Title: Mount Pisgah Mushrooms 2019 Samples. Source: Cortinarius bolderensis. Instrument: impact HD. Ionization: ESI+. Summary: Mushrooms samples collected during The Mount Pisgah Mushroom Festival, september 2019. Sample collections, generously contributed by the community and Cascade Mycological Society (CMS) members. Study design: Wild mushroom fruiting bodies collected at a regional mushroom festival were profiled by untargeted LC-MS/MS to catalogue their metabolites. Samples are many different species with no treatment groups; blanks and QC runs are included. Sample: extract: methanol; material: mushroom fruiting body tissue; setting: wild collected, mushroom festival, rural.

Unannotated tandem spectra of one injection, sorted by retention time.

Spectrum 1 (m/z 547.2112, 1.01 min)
146.037, 139; 188.051, 999; 189.055, 124; 205.079, 195

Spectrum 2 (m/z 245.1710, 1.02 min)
69.037, 94; 84.015, 46; 84.051, 71; 84.998, 775; 86.067, 999; 87.069, 81; 120.055, 65; 129.076, 108; 132.077, 92; 144.056, 61; 144.079, 82

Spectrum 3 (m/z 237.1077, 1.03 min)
103.027, 141; 105.043, 223; 115.028, 58; 117.032, 152; 119.047, 97; 120.055, 999; 121.059, 79; 130.041, 166; 131.025, 43; 132.057, 802; 133.058, 71; 166.065, 104; 192.083, 248

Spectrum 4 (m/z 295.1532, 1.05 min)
84.015, 71; 86.067, 105; 91.025, 146; 119.024, 174; 120.055, 296; 136.048, 999; 137.055, 70; 164.071, 716; 165.074, 75; 166.066, 83

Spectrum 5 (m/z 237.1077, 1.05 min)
91.025, 53; 103.027, 173; 105.042, 323; 115.028, 47; 117.031, 124; 119.047, 86; 120.055, 951; 121.058, 103; 130.040, 270; 131.025, 43; 131.044, 43; 132.056, 999; 133.059, 147; 135.056, 63; 166.064, 111; 192.083, 264

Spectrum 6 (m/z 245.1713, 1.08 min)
69.038, 56; 84.015, 55; 84.051, 126; 84.999, 485; 86.067, 999; 87.071, 71; 129.078, 51; 144.079, 52

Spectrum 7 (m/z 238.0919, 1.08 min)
91.025, 69; 103.027, 75; 105.043, 313; 115.028, 47; 117.032, 144; 119.047, 146; 120.055, 435; 121.056, 47; 130.040, 187; 131.047, 52; 132.056, 999; 133.060, 100; 135.056, 72; 166.065, 65; 192.083, 299; 236.133, 224

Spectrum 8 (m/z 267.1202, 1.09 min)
103.026, 105; 120.055, 999; 121.060, 88; 136.038, 117; 166.066, 48

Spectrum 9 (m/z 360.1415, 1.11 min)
81.004, 90; 84.016, 161; 84.053, 118; 84.999, 853; 86.067, 734; 97.001, 237; 102.027, 141; 109.003, 177; 116.045, 340; 119.058, 92; 127.014, 406; 129.078, 270; 132.079, 94; 136.039, 143; 140.010, 114; 140.046, 147; 144.044, 121; 145.026, 755; 150.069, 116; 158.063, 133; 162.055, 116; 163.040, 189; 164.047, 83; 164.085, 193; 166.101, 152; 178.048, 132; 182.096, 174; 186.095, 143; 197.111, 157; 200.110, 999; 201.113, 168; 215.122, 161; 218.123, 111; 227.087, 165; 307.152, 158; 309.170, 313

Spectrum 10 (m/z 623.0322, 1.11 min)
269.924, 39; 289.931, 46; 331.944, 84; 351.950, 74; 393.963, 185; 413.970, 97; 415.966, 105; 455.983, 157; 457.975, 46; 475.989, 158; 477.985, 326; 540.004, 882; 541.006, 101; 558.016, 237; 623.031, 999

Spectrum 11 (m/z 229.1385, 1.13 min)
70.033, 343; 72.049, 235; 86.067, 558; 116.045, 999; 117.048, 44; 182.025, 44

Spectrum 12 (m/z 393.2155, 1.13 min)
86.067, 77; 116.044, 67; 128.083, 44; 138.032, 45; 150.069, 336; 164.086, 212; 168.081, 45; 180.082, 83; 182.098, 100; 194.100, 80; 196.114, 87; 198.094, 166; 210.094, 86; 212.111, 249; 216.106, 416; 217.110, 55; 230.123, 999; 231.126, 102; 231.153, 73; 242.087, 43; 248.135, 66; 258.120, 44; 263.161, 77; 307.154, 250; 309.169, 674; 310.173, 119; 339.181, 148; 355.177, 172; 357.192, 179; 373.187, 45; 375.204, 50

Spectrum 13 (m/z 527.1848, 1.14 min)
84.998, 205; 86.068, 176; 116.045, 421; 127.014, 260; 130.043, 193; 136.050, 173; 144.058, 317; 145.025, 244; 156.059, 561; 160.053, 174; 184.057, 186; 188.052, 799; 202.066, 332; 214.073, 166; 215.066, 187; 228.049, 558; 229.080, 553; 229.140, 215; 230.065, 999; 231.067, 213; 238.072, 166; 247.093, 717; 256.083, 869; 270.088, 284; 274.094, 936; 284.081, 176; 292.105, 409; 329.103, 283; 330.088, 587; 331.089, 203; 347.113, 746; 348.098, 458; 365.124, 931; 366.129, 246; 454.168, 240; 527.184, 277

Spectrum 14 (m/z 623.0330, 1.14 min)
289.929, 44; 331.946, 81; 351.950, 61; 393.963, 140; 413.970, 108; 415.965, 97; 455.985, 152; 457.977, 48; 475.989, 153; 477.984, 272; 540.003, 782; 541.005, 96; 558.014, 212; 559.021, 38; 623.031, 999

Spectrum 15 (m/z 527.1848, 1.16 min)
86.068, 128; 116.045, 169; 136.038, 137; 144.057, 256; 156.059, 450; 168.061, 188; 170.036, 150; 172.054, 151; 184.055, 220; 188.051, 417; 197.065, 163; 201.105, 127; 202.068, 186; 210.074, 140; 214.068, 212; 215.066, 166; 228.049, 638; 229.080, 476; 229.138, 166; 230.065, 863; 231.068, 205; 238.067, 127; 245.077, 189; 247.092, 628; 256.081, 579; 270.083, 222; 274.094, 999; 292.106, 349; 329.103, 214; 330.088, 519; 347.114, 622; 348.100, 402; 365.126, 845; 366.132, 193; 454.166, 145; 527.184, 219

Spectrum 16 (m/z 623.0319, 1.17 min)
331.943, 74; 351.952, 51; 373.955, 36; 393.963, 149; 413.970, 92; 415.965, 74; 455.983, 140; 457.981, 51; 475.988, 164; 477.985, 308; 478.986, 39; 540.003, 808; 541.004, 84; 558.012, 234; 623.031, 999

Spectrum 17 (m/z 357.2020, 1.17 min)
70.033, 307; 84.051, 165; 84.999, 387; 86.067, 999; 97.000, 146; 102.030, 127; 110.045, 881; 116.044, 750; 124.014, 209; 127.014, 210; 129.077, 326; 131.093, 651; 136.039, 304; 142.027, 197; 143.095, 131; 145.027, 366; 149.038, 197; 150.068, 242; 156.056, 150; 163.020, 163; 164.086, 252; 171.090, 138; 177.036, 395; 180.084, 141; 182.099, 220; 197.111, 268; 200.109, 310; 208.080, 277; 212.115, 132; 215.122, 142; 226.100, 245; 227.086, 342; 242.135, 231; 307.153, 120; 309.178, 313; 355.187, 195

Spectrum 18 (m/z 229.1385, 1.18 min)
70.033, 329; 72.049, 292; 86.067, 507; 116.045, 999; 117.047, 48

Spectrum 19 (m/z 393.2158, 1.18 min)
86.067, 61; 116.044, 70; 150.069, 265; 164.085, 246; 180.082, 60; 182.098, 82; 194.099, 70; 196.115, 95; 198.094, 166; 210.094, 81; 212.111, 250; 216.106, 351; 229.139, 50; 230.123, 999; 231.126, 121; 231.153, 59; 242.087, 43; 248.134, 44; 258.121, 47; 263.161, 80; 307.154, 274; 309.169, 658; 310.173, 134; 339.181, 126; 355.177, 218; 357.193, 182; 373.188, 49

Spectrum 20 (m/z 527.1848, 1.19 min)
85.000, 140; 116.045, 272; 130.041, 220; 136.039, 240; 144.058, 284; 145.028, 138; 156.058, 375; 170.040, 138; 184.055, 330; 186.071, 160; 188.052, 460; 197.068, 141; 202.068, 218; 214.069, 179; 228.048, 563; 229.082, 396; 229.137, 290; 230.065, 958; 231.068, 177; 247.092, 571; 248.096, 123; 256.082, 722; 257.084, 126; 270.087, 298; 274.094, 808; 292.106, 430; 295.153, 163; 298.086, 126; 329.104, 176; 330.089, 440; 347.115, 571; 348.100, 436; 365.126, 999; 366.125, 165; 454.160, 127; 527.187, 239

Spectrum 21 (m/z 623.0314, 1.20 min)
289.930, 49; 331.943, 92; 351.950, 66; 373.957, 40; 393.963, 171; 413.968, 111; 415.966, 86; 455.984, 141; 457.979, 49; 475.988, 170; 477.986, 313; 540.003, 783; 541.006, 87; 558.014, 259; 559.019, 43; 623.031, 999

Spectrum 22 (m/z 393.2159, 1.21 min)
86.067, 70; 116.044, 86; 128.082, 52; 150.069, 285; 164.086, 257; 168.081, 49; 180.082, 70; 182.097, 83; 194.099, 67; 196.078, 41; 196.115, 66; 198.094, 139; 210.095, 84; 212.111, 233; 216.106, 357; 217.109, 42; 229.139, 41; 230.123, 999; 231.126, 112; 231.153, 52; 248.134, 45; 263.162, 68; 307.154, 204; 309.170, 616; 310.172, 110; 339.181, 129; 355.177, 181; 357.193, 169; 373.188, 44

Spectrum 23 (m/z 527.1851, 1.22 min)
84.998, 180; 86.067, 189; 116.043, 216; 127.016, 154; 130.040, 165; 136.040, 344; 144.058, 291; 156.058, 559; 160.052, 223; 170.038, 189; 184.056, 239; 188.050, 419; 202.067, 230; 214.068, 160; 215.065, 178; 228.050, 592; 229.055, 181; 229.081, 417; 229.141, 229; 230.066, 819; 238.072, 171; 247.093, 434; 256.082, 598; 270.086, 182; 274.094, 697; 275.096, 190; 292.107, 285; 298.086, 163; 329.103, 193; 330.086, 495; 347.114, 597; 348.100, 563; 365.125, 999; 366.128, 155; 454.163, 278; 527.186, 258

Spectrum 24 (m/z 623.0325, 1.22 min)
269.924, 40; 289.931, 62; 290.915, 40; 291.928, 41; 311.936, 37; 331.943, 86; 351.952, 72; 393.963, 187; 413.969, 108; 415.966, 109; 455.981, 143; 457.977, 52; 475.991, 157; 477.985, 296; 540.004, 819; 541.005, 90; 558.015, 269; 623.031, 999

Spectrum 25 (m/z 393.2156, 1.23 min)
86.067, 65; 116.044, 74; 128.082, 48; 150.069, 262; 164.086, 257; 168.080, 47; 180.081, 77; 182.098, 77; 194.099, 78; 196.115, 71; 198.094, 155; 210.095, 74; 212.111, 226; 216.106, 326; 229.138, 47; 230.123, 999; 231.127, 113; 231.155, 55; 242.087, 47; 263.162, 74; 307.153, 269; 308.157, 41; 309.170, 613; 310.173, 103; 339.180, 121; 355.177, 171; 357.192, 168; 373.188, 42

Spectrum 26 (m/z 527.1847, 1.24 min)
86.068, 306; 116.045, 362; 130.040, 202; 136.040, 391; 144.058, 365; 156.059, 819; 184.056, 331; 186.069, 195; 188.050, 569; 202.068, 196; 227.089, 192; 228.049, 913; 228.081, 209; 229.080, 458; 229.139, 488; 230.065, 918; 231.068, 209; 231.154, 334; 238.071, 253; 245.076, 227; 247.092, 710; 248.097, 313; 256.083, 779; 270.087, 233; 274.095, 999; 292.104, 322; 295.154, 272; 298.088, 271; 299.092, 220; 329.105, 232; 330.088, 855; 347.113, 498; 348.099, 634; 365.127, 830; 454.166, 258; 527.190, 244

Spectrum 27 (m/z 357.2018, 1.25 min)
70.031, 142; 72.049, 165; 84.015, 133; 84.999, 261; 86.067, 999; 97.000, 149; 102.026, 122; 110.045, 709; 112.060, 115; 116.045, 517; 127.015, 150; 129.078, 374; 131.094, 367; 136.037, 383; 142.029, 113; 145.026, 145; 147.053, 173; 149.039, 116; 150.068, 273; 155.059, 126; 156.054, 255; 163.018, 146; 164.086, 173; 177.033, 208; 182.100, 191; 185.146, 138; 197.111, 157; 200.111, 269; 208.079, 145; 215.122, 356; 225.108, 130; 226.104, 115; 227.087, 343; 309.181, 318; 355.142, 148; 355.190, 252

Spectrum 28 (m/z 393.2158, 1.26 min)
86.067, 66; 116.044, 83; 128.082, 53; 150.069, 245; 164.086, 236; 168.081, 54; 180.083, 68; 182.098, 75; 194.098, 76; 196.114, 62; 198.094, 135; 210.095, 80; 212.111, 239; 216.106, 339; 229.139, 41; 230.123, 999; 231.126, 117; 231.153, 60; 242.086, 44; 263.162, 56; 307.153, 253; 308.159, 43; 309.169, 527; 310.172, 112; 339.181, 116; 355.178, 177; 357.192, 135

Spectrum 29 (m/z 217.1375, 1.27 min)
86.068, 171; 95.057, 50; 140.083, 104; 143.050, 80; 144.058, 999; 145.062, 86

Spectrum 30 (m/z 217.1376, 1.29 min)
84.014, 58; 86.067, 184; 93.043, 46; 95.056, 84; 103.026, 43; 130.039, 47; 140.085, 104; 143.050, 140; 144.058, 999; 145.062, 60; 158.096, 41
